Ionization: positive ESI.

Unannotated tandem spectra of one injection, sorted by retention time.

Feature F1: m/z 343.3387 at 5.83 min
135.0004|7
146.9336|5
209.1852|5
219.0446|5
273.9998|7
282.2789|100
283.2785|17
308.7047|12
325.1867|7
326.3037|14
328.2839|8
330.1922|8
341.2181|12
341.2643|6

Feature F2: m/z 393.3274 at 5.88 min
143.0865|41
195.0316|41
233.0708|49
247.9341|49
289.0235|36
338.9863|41
341.3039|55
347.2164|36
349.3006|40
351.3027|41
353.1756|36
361.2908|91
367.1643|43
391.2444|100

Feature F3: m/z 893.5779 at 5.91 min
213.1108|6
244.1305|6
326.3163|6
343.2414|6
419.1880|7
558.2507|7
572.0827|9
735.4002|7
739.2335|7
744.7057|8
790.4400|6
799.3489|6
849.4261|10
893.5807|100

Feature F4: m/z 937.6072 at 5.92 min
275.1031|6
297.0518|6
317.2065|6
455.0074|6
488.7524|7
508.0888|7
535.1041|7
540.6536|9
600.7437|8
640.3562|6
779.3855|7
831.6300|9
848.9960|7
937.6098|100

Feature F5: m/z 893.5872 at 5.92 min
154.9413|5
275.2087|4
307.2136|4
350.0797|4
381.1557|4
470.0515|4
667.3760|5
718.8264|5
801.3020|6
841.0183|7
845.4600|5
856.4423|5
890.6262|6
893.5814|100

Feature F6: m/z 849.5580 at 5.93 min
135.1174|6
143.0851|5
307.1823|6
357.2251|5
475.2503|6
522.9868|5
545.0590|5
551.3068|8
643.3669|5
728.4874|5
735.4248|7
841.1144|5
847.5065|5
849.5559|100

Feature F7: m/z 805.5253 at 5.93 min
125.0969|7
204.0536|7
259.1115|6
384.1756|6
421.1235|6
433.1965|6
468.9815|7
557.6809|6
559.6716|9
577.6920|7
682.2026|6
753.8480|7
765.1666|10
805.5288|100

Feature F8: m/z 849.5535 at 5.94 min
226.0252|7
243.1267|5
357.2072|6
367.0483|5
372.0609|7
493.1356|6
515.2375|6
548.2666|6
697.7509|5
845.6016|5
846.5434|7
847.3177|6
847.4911|10
849.5594|100

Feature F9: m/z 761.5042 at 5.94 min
210.1153|12
227.1223|9
317.2662|8
349.1962|12
419.1963|7
450.0708|8
465.2753|9
508.3997|9
546.5344|10
559.1620|9
647.9631|7
666.1079|9
722.7298|9
761.5000|100

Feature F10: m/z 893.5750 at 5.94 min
177.1125|6
201.0136|6
335.2894|6
381.9599|7
455.2811|6
517.5814|6
542.3101|6
592.2483|6
666.2214|8
672.5295|8
792.3305|6
827.2091|6
848.3040|5
893.5759|100

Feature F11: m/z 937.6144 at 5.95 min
125.0902|12
151.0123|13
295.1948|9
557.3707|11
584.0794|12
629.0109|11
651.2363|9
706.3395|9
736.0591|12
740.3695|10
754.3641|9
823.5142|13
824.5066|11
937.6129|100

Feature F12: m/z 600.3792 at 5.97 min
89.0572|11
133.0790|17
155.0848|12
172.0771|10
177.1112|22
185.1306|12
221.1400|20
251.1884|11
311.2513|11
385.1938|11
505.7933|12
515.4026|11
560.3071|11
600.3781|100

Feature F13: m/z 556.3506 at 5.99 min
89.0623|10
99.1130|8
117.0892|10
155.0942|10
221.1377|12
367.1012|9
415.1820|9
476.2178|8
503.2407|8
509.3156|9
543.9877|11
554.0388|11
554.6884|12
556.3546|100

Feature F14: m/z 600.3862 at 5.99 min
83.0858|13
85.1006|12
90.0655|8
113.1319|9
169.0871|8
171.0956|8
177.1198|14
221.1405|11
277.1583|8
280.8467|8
597.3555|10
598.3933|9
598.6981|12
600.3796|100

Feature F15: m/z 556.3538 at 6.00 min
113.1339|11
124.0807|7
133.0917|7
144.0755|7
168.1084|7
221.1364|8
276.1459|8
289.9922|7
517.2733|9
537.7047|7
545.8727|10
553.3364|9
554.6848|7
556.3504|100

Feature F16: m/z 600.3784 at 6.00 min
85.1043|6
166.0839|7
177.1091|8
221.1397|7
231.0997|7
508.6671|6
535.3583|5
549.0389|5
563.4077|5
579.3950|6
589.3863|8
597.3716|15
598.3884|13
600.3784|100

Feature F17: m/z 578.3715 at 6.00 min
89.0581|75
97.0999|46
99.1129|37
113.1315|36
177.1101|93
199.1246|35
373.0046|36
438.0755|37
523.3806|41
536.1149|40
567.8726|37
575.3702|100
575.8552|61
576.3087|48

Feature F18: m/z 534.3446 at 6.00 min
89.0595|100
102.0777|81
133.0855|92
134.0901|38
199.1201|43
221.1299|49
243.1462|52
448.9480|43
498.3338|38
509.3109|38
514.2039|46
516.3064|46
523.3403|43
523.8445|47

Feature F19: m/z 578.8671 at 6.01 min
217.1055|8
221.1365|21
232.1275|8
251.0716|13
283.1548|7
330.2028|11
335.8813|9
395.2354|9
483.1490|10
568.3696|12
576.3754|8
576.8672|12
577.3531|9
578.8637|100

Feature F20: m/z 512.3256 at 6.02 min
133.0845|8
189.1657|5
212.9838|6
235.1416|5
272.1934|7
316.9808|5
358.9583|7
385.1805|5
407.1962|6
417.1849|7
436.1658|6
452.5113|7
509.8513|6
512.3232|100

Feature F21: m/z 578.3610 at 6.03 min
85.0297|5
113.1345|6
133.0832|8
144.0436|5
155.0990|14
177.1004|6
246.9598|5
423.1427|5
511.8540|6
513.2208|7
575.3444|12
575.8644|5
576.3648|5
578.3623|100

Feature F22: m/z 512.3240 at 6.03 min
89.0604|8
124.0815|10
133.0802|6
171.0378|8
337.1903|8
385.1732|6
415.1875|7
421.2443|6
441.1733|6
460.2254|6
466.2651|7
491.3508|9
509.8175|12
512.3242|100

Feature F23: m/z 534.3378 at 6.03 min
89.0578|11
179.0957|7
198.0857|6
298.0569|7
301.2792|8
369.3209|8
421.3129|7
481.0193|8
518.7755|8
523.8633|7
531.3300|29
531.3741|7
532.3573|9
534.3414|100

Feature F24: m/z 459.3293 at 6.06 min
133.0876|5
203.1416|5
222.9729|6
263.1926|5
277.0069|7
283.2500|4
294.2039|5
415.1904|11
416.1966|5
433.1933|21
451.2041|15
456.2102|13
457.2448|5
459.3312|100

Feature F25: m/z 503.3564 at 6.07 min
89.0595|5
133.0874|14
164.1027|5
188.0997|6
379.1638|5
397.1764|6
415.1827|16
416.1853|6
424.7871|7
433.1924|33
441.4372|5
451.2006|17
456.2090|12
503.3578|100

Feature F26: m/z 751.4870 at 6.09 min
227.1857|3
260.8292|3
350.2426|3
409.2555|3
487.0639|3
552.3174|3
598.7739|3
611.0994|3
679.3179|3
706.5043|3
735.3933|4
747.4674|3
747.5310|4
751.4802|100

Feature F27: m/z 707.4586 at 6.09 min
204.1427|3
265.1105|3
370.2378|3
372.9473|3
507.2729|5
507.4548|3
543.1426|6
546.3566|3
611.6951|3
644.0143|3
675.0441|4
699.2478|3
703.4583|3
707.4588|100

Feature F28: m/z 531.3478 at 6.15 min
89.0598|4
127.1034|4
151.1126|4
236.1012|4
245.1361|5
257.2496|3
371.2416|3
372.2549|3
461.9368|4
477.1239|3
513.3350|4
529.3748|4
529.8165|4
531.3477|100

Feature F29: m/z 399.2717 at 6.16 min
133.0651|3
135.0849|5
152.0538|3
153.1369|4
179.9785|3
202.1157|4
219.0513|3
263.0894|3
263.1199|4
282.2790|12
283.2687|4
352.3323|3
397.2948|6
399.2715|100

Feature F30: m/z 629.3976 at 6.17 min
85.0997|11
89.0589|12
131.1163|6
177.1074|11
190.1343|9
192.9917|8
199.1167|7
265.1680|11
269.9357|6
275.2059|6
626.3843|11
626.9097|12
627.4190|21
629.3970|100

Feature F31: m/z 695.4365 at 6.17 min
89.0588|6
90.0648|7
144.0722|5
155.0989|5
199.1265|5
243.1402|8
357.2628|5
427.7130|6
591.2863|5
665.6979|5
684.4284|8
692.9595|10
693.4734|27
695.4347|100

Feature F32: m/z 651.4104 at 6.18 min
89.0592|8
174.0934|6
189.1115|5
199.1255|8
211.1732|6
221.1389|12
279.2160|5
287.1779|5
397.3333|5
539.0057|5
648.9342|13
649.3567|6
649.4420|28
651.4135|100

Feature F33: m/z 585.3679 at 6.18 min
89.0585|8
102.0650|5
133.0858|6
177.1104|9
221.1350|9
241.2209|5
265.1704|11
314.7422|6
555.2933|6
559.6663|6
560.0484|5
582.3873|8
582.8947|11
585.3696|100

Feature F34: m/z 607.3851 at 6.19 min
133.0853|7
177.1082|11
191.1178|4
221.1397|6
232.1369|5
242.2792|5
522.6202|5
559.2183|5
597.4183|4
604.3643|6
604.8699|8
604.9045|13
605.4255|32
607.3864|100

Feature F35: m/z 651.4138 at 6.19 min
89.0604|9
177.1100|12
251.0793|3
265.1644|3
384.2474|3
427.2452|4
530.3188|3
637.3392|4
647.7277|5
648.3930|5
648.9401|9
649.4161|7
649.4500|13
651.4107|100

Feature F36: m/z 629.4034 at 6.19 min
89.0574|15
99.1120|4
133.0854|12
177.0925|5
200.1525|5
221.1315|4
267.1529|4
367.2552|4
415.2990|4
618.4248|7
619.9046|4
626.9252|11
627.4200|15
629.3959|100

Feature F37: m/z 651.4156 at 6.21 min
89.0556|6
133.0872|6
144.0764|6
177.1126|10
199.1255|3
254.1395|3
290.2251|3
328.6735|3
389.7913|4
606.5782|3
648.3952|3
648.9222|10
649.4451|21
651.4106|100

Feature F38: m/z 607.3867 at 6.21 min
85.1022|4
89.0582|7
99.1177|2
133.0850|7
177.1119|8
200.1277|2
221.1359|3
596.3922|5
596.8953|3
604.3732|6
604.9019|6
605.3760|6
605.4189|20
607.3857|100

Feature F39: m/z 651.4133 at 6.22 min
85.1003|3
89.0606|8
111.0720|3
133.0880|5
177.1190|3
221.1378|8
265.1634|6
284.1409|3
640.4193|3
641.4558|3
648.4071|7
648.9340|19
649.4444|19
651.4122|100

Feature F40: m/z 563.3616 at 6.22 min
89.0600|14
111.0721|3
133.0877|12
177.1125|8
183.2105|3
196.0862|3
221.1419|5
551.3229|3
552.9311|4
560.3430|7
560.8784|4
560.9151|3
561.3920|24
563.3567|100

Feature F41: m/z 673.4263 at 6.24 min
89.0580|4
133.0830|4
177.1073|4
244.1301|3
276.1566|3
301.7251|2
551.2952|3
659.9580|2
662.4395|3
670.4319|5
670.9220|3
670.9653|5
671.4417|9
673.4246|100

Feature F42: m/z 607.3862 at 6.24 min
89.0616|3
113.1144|2
133.0864|4
155.0964|4
177.1109|7
221.1392|5
301.2185|2
345.2482|1
505.7858|3
604.0405|3
604.3732|8
604.8883|7
605.4110|12
607.3846|100

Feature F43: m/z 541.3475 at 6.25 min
89.0590|4
113.1364|2
133.0889|6
177.1133|9
199.1284|5
210.1108|4
221.1396|5
309.1984|4
418.2504|2
530.3605|3
538.3416|9
538.8540|4
539.3601|10
541.3448|100

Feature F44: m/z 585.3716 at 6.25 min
89.0588|8
155.1050|2
177.1111|9
188.1056|4
199.1110|3
221.1377|2
243.1519|2
574.3777|2
574.8940|2
582.3613|4
582.8869|9
583.3546|2
583.3965|3
585.3716|100

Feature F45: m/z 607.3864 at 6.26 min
89.0617|3
124.0818|4
133.0851|3
177.1136|5
199.1219|4
221.1354|3
243.1523|3
265.1597|4
277.0934|3
596.8910|3
604.3802|6
604.8999|7
605.4025|12
607.3849|100

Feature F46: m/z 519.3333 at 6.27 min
85.1017|5
89.0620|3
111.0759|3
133.0873|10
177.1128|8
199.1215|5
221.1425|4
417.2402|3
494.3071|4
508.8375|4
516.3202|5
517.3250|4
517.3696|5
519.3331|100

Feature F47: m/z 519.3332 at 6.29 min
89.0616|6
133.0838|5
144.0753|3
155.0995|3
177.1104|9
199.1302|3
210.1175|3
279.2073|4
508.8497|4
516.3229|5
516.8329|5
517.3225|5
517.3693|7
519.3306|100

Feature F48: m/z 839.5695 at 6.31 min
153.0946|2
157.0986|2
325.0864|2
328.1803|2
391.1962|2
472.2959|2
476.2125|4
611.3127|2
798.5428|2
830.5812|2
835.6205|2
836.6304|3
837.5582|7
839.5691|100

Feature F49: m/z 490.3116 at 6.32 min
89.0597|6
133.0885|4
144.0736|4
166.0905|4
168.1100|3
177.1117|8
232.1313|3
253.0254|3
365.3061|3
487.3045|9
487.3617|27
487.8022|9
488.3683|9
490.3119|100

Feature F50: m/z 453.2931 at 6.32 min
85.1021|9
87.0475|5
89.0585|8
131.0730|6
133.0860|17
155.1008|12
169.1933|4
251.0865|5
406.2660|4
444.0778|4
450.2890|10
450.7888|6
451.2784|4
453.2949|100

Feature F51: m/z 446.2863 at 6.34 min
89.0595|8
133.0844|8
144.0732|1
177.1132|5
199.1265|3
221.1344|1
351.2027|3
435.2884|1
443.2706|2
443.3345|9
443.7713|4
444.2773|3
444.3381|8
446.2850|100

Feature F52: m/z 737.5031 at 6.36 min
734.5538|1
737.5028|100

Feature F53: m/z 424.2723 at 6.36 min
107.0716|3
155.0968|2
171.0791|4
173.0141|2
177.1110|4
188.1060|5
207.0561|3
221.1410|4
294.3064|4
341.2140|3
413.2776|4
421.7650|3
422.2583|4
424.2717|100

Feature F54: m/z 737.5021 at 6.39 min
734.5573|1
737.5016|100

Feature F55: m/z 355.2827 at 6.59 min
188.1357|1
189.0385|1
209.2027|1
253.2434|1
309.3208|1
310.3288|1
311.3337|1
332.3088|1
353.2775|1
353.3538|39
355.2814|100

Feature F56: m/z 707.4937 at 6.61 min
704.5427|1
707.4918|100

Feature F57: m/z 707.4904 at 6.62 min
707.4911|100

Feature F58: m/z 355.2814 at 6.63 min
207.0234|1
353.2923|1
353.3510|34
355.2817|100

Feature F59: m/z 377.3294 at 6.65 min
85.1047|10
89.0606|32
99.1171|5
107.0679|7
113.1344|4
127.1469|3
133.0863|38
141.1655|5
151.0962|6
177.1151|7
183.2104|6
195.1235|100
196.1278|15
230.1470|3

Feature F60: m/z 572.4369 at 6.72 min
89.0604|6
133.0853|5
183.2110|6
388.2877|100
388.7844|68
389.2950|10
389.7838|6
397.2858|5
397.7904|7
407.2540|5
553.4322|11
570.3632|8
570.4588|18
572.4385|44

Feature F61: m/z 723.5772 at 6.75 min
353.3540|8
354.3566|5
355.2823|100
356.2858|30
356.8966|2
357.2858|2
391.2897|10
392.2924|5
435.3125|3
529.5788|2
579.4672|3
704.0523|3
721.4586|7
721.5020|10

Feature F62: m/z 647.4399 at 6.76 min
125.0821|39
133.0864|39
270.3132|100
370.1955|65
373.2334|61
391.2988|74
392.2971|58
409.1215|55
440.3484|45
585.4078|48
604.9276|50
644.0085|44
645.3888|55
645.4951|47

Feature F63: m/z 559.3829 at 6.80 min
137.1329|5
164.0426|7
189.1598|8
191.1794|5
258.0613|7
283.1660|7
368.3253|5
379.2223|5
389.2332|12
391.2851|7
391.3151|6
393.3672|5
557.3881|5
559.3878|100

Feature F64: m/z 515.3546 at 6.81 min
137.1221|3
261.0976|3
268.1275|5
310.2609|4
331.1944|4
359.1483|3
367.1974|5
371.7564|3
448.3302|5
475.7252|4
489.2842|4
513.2834|4
513.3616|6
515.3500|100

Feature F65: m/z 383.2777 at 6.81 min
109.0659|10
109.1023|6
129.0615|7
130.0940|12
143.0687|11
147.1176|9
151.0705|7
209.0811|6
302.9552|10
303.1884|6
342.2393|6
360.2538|7
367.2966|11
383.2756|100

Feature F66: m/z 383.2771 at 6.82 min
113.0639|7
129.0641|7
143.0784|6
159.1147|6
179.1091|6
209.0983|5
222.1404|6
263.2009|6
267.1259|6
307.2645|8
312.0176|6
347.2612|5
381.1574|6
383.2766|100

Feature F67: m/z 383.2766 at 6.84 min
95.0075|6
129.0634|7
130.0950|8
161.1342|5
171.1211|4
213.1655|7
268.1555|6
338.0353|5
342.2043|5
359.2376|9
363.3342|4
365.3047|5
370.2914|5
383.2786|100

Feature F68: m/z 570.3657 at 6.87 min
80.0531|5
89.0525|5
111.0526|5
121.0968|5
133.0839|9
199.1362|5
300.2276|6
315.2131|5
322.2198|6
385.2390|6
391.2969|9
471.3117|5
568.3849|11
570.3673|100

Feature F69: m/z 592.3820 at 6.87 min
172.1040|6
177.0924|7
188.1018|7
204.0455|8
421.2745|7
543.3839|7
569.3334|7
573.1363|7
581.8880|13
589.4204|32
589.4572|24
590.3840|13
590.4385|18
592.3803|100

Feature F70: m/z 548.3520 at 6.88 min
89.0605|6
144.0781|4
177.1065|5
211.1020|5
221.1502|4
231.1174|6
283.2695|4
504.3440|4
515.8073|5
545.3994|19
545.8424|5
546.3639|6
546.4205|6
548.3517|100

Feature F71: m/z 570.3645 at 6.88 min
85.0252|6
123.0401|7
262.0474|21
284.1779|7
295.1537|7
324.9727|6
350.2886|6
417.7535|7
463.0367|7
533.5132|7
547.3210|8
567.4741|6
567.8918|11
570.3631|100

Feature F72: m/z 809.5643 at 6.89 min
95.0860|6
109.1016|7
119.0832|9
158.9962|6
179.0689|5
189.1293|5
252.1697|5
303.9724|8
368.1718|5
395.3607|7
676.3437|8
678.7104|6
805.6306|6
809.5640|100

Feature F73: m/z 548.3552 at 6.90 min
126.0510|7
133.0850|9
282.2837|8
286.2850|7
286.7065|7
310.6664|11
391.2942|8
411.1530|6
439.2513|9
512.2977|7
545.3690|32
545.4026|23
546.4097|20
548.3508|100

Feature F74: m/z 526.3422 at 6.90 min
87.0430|4
89.0608|7
246.9820|4
254.1447|6
270.3140|9
276.1558|4
310.3196|11
327.6964|5
372.3901|5
373.7093|5
515.3484|8
523.3198|7
523.8588|11
526.3372|100

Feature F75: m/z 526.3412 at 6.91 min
89.0613|9
133.0876|11
221.0821|3
221.1355|3
243.1512|4
253.1209|3
310.2118|3
310.3127|4
330.2398|4
430.7749|3
508.5580|3
523.3459|3
524.6624|4
526.3398|100

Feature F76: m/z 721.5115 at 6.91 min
189.1131|56
223.1314|50
272.8827|56
338.1186|61
368.3315|100
377.2353|72
392.3522|58
421.3456|97
440.3758|61
481.2274|58
519.3270|56
606.4289|64
709.9155|56
717.9609|67

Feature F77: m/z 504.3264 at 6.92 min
89.0569|8
113.1354|3
133.0863|4
155.0998|4
333.1896|3
356.1634|3
395.2352|2
411.4940|3
501.3644|5
501.8155|5
501.8525|4
502.3536|5
502.3831|5
504.3262|100

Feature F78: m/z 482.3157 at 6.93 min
89.0601|9
107.0711|3
133.0839|10
177.1150|7
208.1310|4
217.1074|5
262.1287|3
265.1480|3
462.3585|4
471.3154|4
479.3062|4
479.8104|8
480.4019|4
482.3138|100

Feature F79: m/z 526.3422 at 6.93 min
89.0628|6
99.1203|4
155.0967|6
167.0274|4
188.0721|3
188.1106|4
371.3643|3
411.3157|3
501.8229|3
511.3898|3
523.3283|3
523.8402|5
524.3616|4
526.3406|100

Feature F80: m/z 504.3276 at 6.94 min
89.0594|5
107.0723|3
133.0847|3
177.1164|4
199.1269|8
205.2074|3
350.9897|3
422.2261|3
489.2066|4
501.3071|4
501.3711|11
501.8397|6
502.3351|7
504.3272|100

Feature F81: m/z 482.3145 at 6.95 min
89.0617|2
102.0645|2
133.0850|4
166.0882|3
188.0999|3
217.0280|2
251.0869|2
254.1433|3
405.9058|2
464.3256|2
479.3039|3
479.8419|3
480.3137|2
482.3138|100

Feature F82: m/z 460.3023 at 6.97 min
85.1026|1
89.0572|4
133.0874|6
178.1152|1
221.1334|1
276.1502|1
305.2550|1
377.1931|1
457.2872|4
457.3541|3
457.7834|2
458.3120|3
458.3564|2
460.3000|100

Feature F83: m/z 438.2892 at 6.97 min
89.0599|4
127.1515|1
133.0847|2
145.0168|2
146.0953|3
155.0974|1
166.8514|2
177.1109|4
188.1037|2
221.1349|2
429.8864|2
435.2798|3
436.2760|2
438.2881|100

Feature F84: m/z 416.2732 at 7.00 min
89.0600|13
102.0682|10
120.0780|10
166.0879|9
310.3126|21
313.2038|16
327.1959|9
331.2188|13
332.2079|12
361.3120|8
372.1756|11
396.3575|12
414.3691|12
416.2776|100

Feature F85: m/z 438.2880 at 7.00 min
133.0879|3
177.1127|2
210.1125|4
214.7543|2
219.0955|2
295.6744|2
375.3231|2
416.0014|2
431.4798|2
435.3631|13
435.7750|2
436.3307|2
436.3658|6
438.2878|100

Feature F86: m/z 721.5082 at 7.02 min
721.3576|1
721.5072|100

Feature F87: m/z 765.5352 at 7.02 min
765.4056|1
765.5336|100

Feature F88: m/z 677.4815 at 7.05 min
677.4815|100

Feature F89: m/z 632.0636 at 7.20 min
89.0629|12
124.0795|9
133.0864|14
168.9608|6
204.1375|10
276.1487|7
314.2128|7
494.5082|7
625.3939|15
628.4136|7
628.9086|11
629.3542|7
630.4225|7
632.0599|100

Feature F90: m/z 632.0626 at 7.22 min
133.0854|13
166.0908|8
243.1389|6
324.2141|9
377.2228|6
413.9326|6
614.4664|6
623.0768|6
625.4154|9
628.4227|7
629.4120|8
629.4512|8
630.4009|24
632.0540|100

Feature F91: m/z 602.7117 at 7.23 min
80.0536|8
124.0799|5
133.0831|11
144.0732|13
175.0932|8
177.1147|7
210.1194|6
222.1452|6
313.3082|5
569.3057|5
600.7072|7
601.0579|12
601.0999|6
602.7090|100
